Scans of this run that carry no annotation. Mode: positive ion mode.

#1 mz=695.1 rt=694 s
(497.8 100)
(227.4 50)
(245.4 41)
(327.6 33)
(498.8 27)
(173.5 21)
(532.9 14)
(695.1 11)
(235.4 10)
(189.3 9)
(479.8 9)
(125.2 9)
(95.2 9)
(217.4 8)
(97.2 8)
(271.5 7)
(246.4 7)
(328.6 7)

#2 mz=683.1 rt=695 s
(520.9 100)
(683.1 78)
(521.9 42)
(190.3 36)
(313.6 35)
(282.4 21)
(137.2 18)
(173.5 18)
(415.7 10)
(683.1 8)
(264.4 5)
(191.3 5)
(208.3 5)
(314.6 4)
(283.5 4)
(387.6 4)
(223.8 4)
(95.2 4)

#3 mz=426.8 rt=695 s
(89.1 100)
(409.7 91)
(173.5 54)
(426.8 53)
(133.2 44)
(71.2 31)
(85.2 29)
(283.5 27)
(173.5 24)
(177.3 23)
(215.4 22)
(410.7 20)
(426.8 17)
(101.2 16)
(213.0 7)
(81.2 7)
(272.7 7)
(117.2 7)

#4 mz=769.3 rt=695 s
(769.3 100)
(607.1 80)
(608.1 40)
(313.6 20)
(276.5 14)
(769.2 8)
(368.6 8)
(294.5 8)
(511.8 8)
(173.5 7)
(314.6 6)
(590.1 6)
(495.3 5)
(375.1 5)
(146.8 5)
(265.4 4)
(146.9 4)
(251.6 4)

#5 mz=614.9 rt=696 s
(353.6 100)
(579.9 72)
(279.5 39)
(354.6 27)
(580.9 27)
(153.3 14)
(173.5 9)
(280.5 9)
(261.5 8)
(95.2 6)
(135.3 6)
(233.5 5)
(121.2 5)
(251.5 5)
(243.5 4)
(109.2 4)
(415.7 4)
(81.2 4)

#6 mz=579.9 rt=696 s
(579.9 100)
(279.5 96)
(153.3 42)
(353.6 32)
(173.5 29)
(280.5 26)
(95.2 21)
(301.4 17)
(233.5 16)
(81.2 16)
(261.5 15)
(135.3 15)
(109.2 14)
(251.5 11)
(107.2 11)
(354.6 11)
(121.2 9)
(83.2 8)

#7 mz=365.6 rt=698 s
(365.6 100)
(365.7 18)
(89.1 9)
(173.5 8)
(173.5 7)
(347.7 4)
(349.5 4)
(95.2 4)
(140.5 3)
(72.1 3)
(149.5 3)
(132.9 3)
(151.2 3)
(108.0 3)
(118.0 3)
(97.2 3)
(66.9 3)
(63.6 3)

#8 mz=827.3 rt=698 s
(467.8 100)
(311.6 88)
(231.4 57)
(213.3 47)
(468.8 47)
(312.6 25)
(175.3 16)
(173.5 15)
(232.4 12)
(173.5 10)
(827.4 9)
(157.2 9)
(214.3 9)
(313.6 7)
(566.0 5)
(111.2 5)
(666.2 4)
(121.2 3)

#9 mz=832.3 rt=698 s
(832.3 100)
(173.5 66)
(173.5 20)
(658.0 17)
(313.6 11)
(618.1 10)
(173.5 10)
(311.6 9)
(229.4 9)
(777.1 8)
(233.8 8)
(189.2 8)
(273.3 7)
(317.9 7)
(179.3 7)
(176.6 6)
(156.1 6)
(137.0 6)

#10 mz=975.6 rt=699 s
(173.5 100)
(620.1 55)
(619.1 49)
(782.3 31)
(944.5 21)
(288.5 17)
(781.3 15)
(745.6 11)
(814.4 9)
(975.6 9)
(343.6 8)
(306.5 8)
(228.5 8)
(229.7 7)
(244.6 7)
(146.1 7)
(149.6 6)
(110.9 6)

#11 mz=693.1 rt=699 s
(495.8 100)
(173.5 45)
(496.8 43)
(325.6 36)
(245.4 32)
(155.3 29)
(184.3 12)
(173.5 11)
(223.4 10)
(189.3 9)
(326.6 8)
(213.3 8)
(141.3 5)
(513.9 5)
(251.5 5)
(693.1 4)
(111.2 4)
(651.5 4)

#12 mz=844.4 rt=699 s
(313.6 100)
(485.8 46)
(618.1 40)
(485.8 38)
(173.5 35)
(844.4 30)
(173.5 27)
(619.1 24)
(325.6 20)
(235.3 17)
(355.6 16)
(173.5 8)
(173.6 8)
(467.8 7)
(175.3 7)
(232.0 7)
(817.7 7)
(354.3 6)

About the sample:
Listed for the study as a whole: Synechococcus, environmental samples
MS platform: Orbitrap ID-X
Extract: PPL solid-phase extraction
Material: algal extract
Method: Orbitrap ID-X, positive mode, MS2
Dataset: DOM Interlab-LCMS 2021 - lab13
Tags: DOM, Interlab study
